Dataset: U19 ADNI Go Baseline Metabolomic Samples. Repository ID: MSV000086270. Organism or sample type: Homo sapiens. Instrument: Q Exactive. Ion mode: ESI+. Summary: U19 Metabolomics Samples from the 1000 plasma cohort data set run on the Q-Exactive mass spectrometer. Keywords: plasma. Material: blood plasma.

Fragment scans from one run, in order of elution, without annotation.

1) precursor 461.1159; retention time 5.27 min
#Mass RA
80.9483 0.071
90.9770 0.160
128.9532 0.074
142.9384 0.344
267.0011 0.044
325.1411 1.000
326.1444 0.171
327.1378 0.048
393.1278 0.047
431.7649 0.040

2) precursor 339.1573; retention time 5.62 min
#Mass RA
51.9097 0.050
55.0101 0.044
60.0452 0.128
67.0549 0.057
67.0638 0.046
78.9894 0.051
80.9485 0.080
81.0703 0.080
82.9454 0.137
90.9771 0.604
95.0861 0.065
127.0246 0.049
129.9061 0.058
135.0029 0.060
141.1868 0.056
142.9384 0.891
144.9343 0.060
204.9571 0.092
230.7428 0.051
251.2801 0.058
323.2588 0.080
339.1573 1.000

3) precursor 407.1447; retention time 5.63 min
#Mass RA
80.9483 0.186
82.9455 0.068
90.9771 0.574
95.0618 0.053
96.9092 0.054
110.9917 0.051
123.9105 0.059
131.0701 0.052
135.0031 0.080
142.9385 0.399
148.0698 0.065
158.8534 0.052
158.9641 0.077
162.0700 0.048
272.9440 0.077
339.1572 1.000
340.1609 0.328
340.1922 0.057
343.3681 0.059
365.7563 0.056

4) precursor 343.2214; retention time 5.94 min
#Mass RA
80.0228 0.020
80.9483 0.299
82.9454 0.050
83.8728 0.023
89.0603 0.040
90.9771 0.236
105.0338 0.117
126.0994 0.024
140.0682 0.044
151.1525 0.022
158.9640 0.026
162.9228 0.022
163.0751 0.110
185.7854 0.024
216.9222 0.034
230.9334 0.027
239.1020 0.025
343.2214 1.000

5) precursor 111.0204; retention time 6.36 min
#Mass RA
77.9993 0.058
87.0045 1.000
88.0047 0.446
89.0024 0.200
96.0096 0.152
97.0099 0.253
98.0076 0.139

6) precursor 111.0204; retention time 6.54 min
#Mass RA
72.9377 0.046
77.9992 0.063
87.0045 1.000
88.0046 0.687
89.0024 0.285
90.9480 0.046
96.0096 0.153
97.0098 0.416
98.0076 0.203

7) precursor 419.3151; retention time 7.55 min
#Mass RA
57.0706 0.465
71.0861 1.000
72.0894 0.051
85.1016 0.364
86.1049 0.074
109.0941 0.042
149.0232 0.985
150.0266 0.130
204.2262 0.044
230.7494 0.051
231.0521 0.044
288.9634 0.046

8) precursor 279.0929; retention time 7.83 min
#Mass RA
58.0124 0.038
70.0661 0.038
83.0608 0.047
84.0562 0.052
87.0922 0.054
98.0037 0.042
110.0716 0.082
115.1393 0.040
118.0768 0.039
120.0562 0.038
124.0868 0.055
134.0707 0.042
139.0214 0.047
149.0231 0.092
219.0568 0.145
239.1040 0.072
279.0930 1.000

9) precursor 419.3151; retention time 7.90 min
#Mass RA
57.0706 0.214
71.0861 0.512
85.1016 0.315
149.0232 1.000
150.0265 0.105

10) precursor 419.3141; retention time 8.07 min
#Mass RA
57.0706 0.360
71.0861 0.614
85.1016 0.437
106.0215 0.040
149.0232 1.000
150.0268 0.108
297.7015 0.044
301.2104 0.048
315.7596 0.041
321.1601 0.040
403.0349 0.048

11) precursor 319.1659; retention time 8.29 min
#Mass RA
90.9770 0.037
184.8886 0.202
213.1132 0.017
237.1131 0.010
252.8759 0.022
319.1659 1.000

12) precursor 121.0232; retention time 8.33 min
#Mass RA
56.9655 0.246
70.0132 0.220
79.0184 1.000
88.0236 0.614
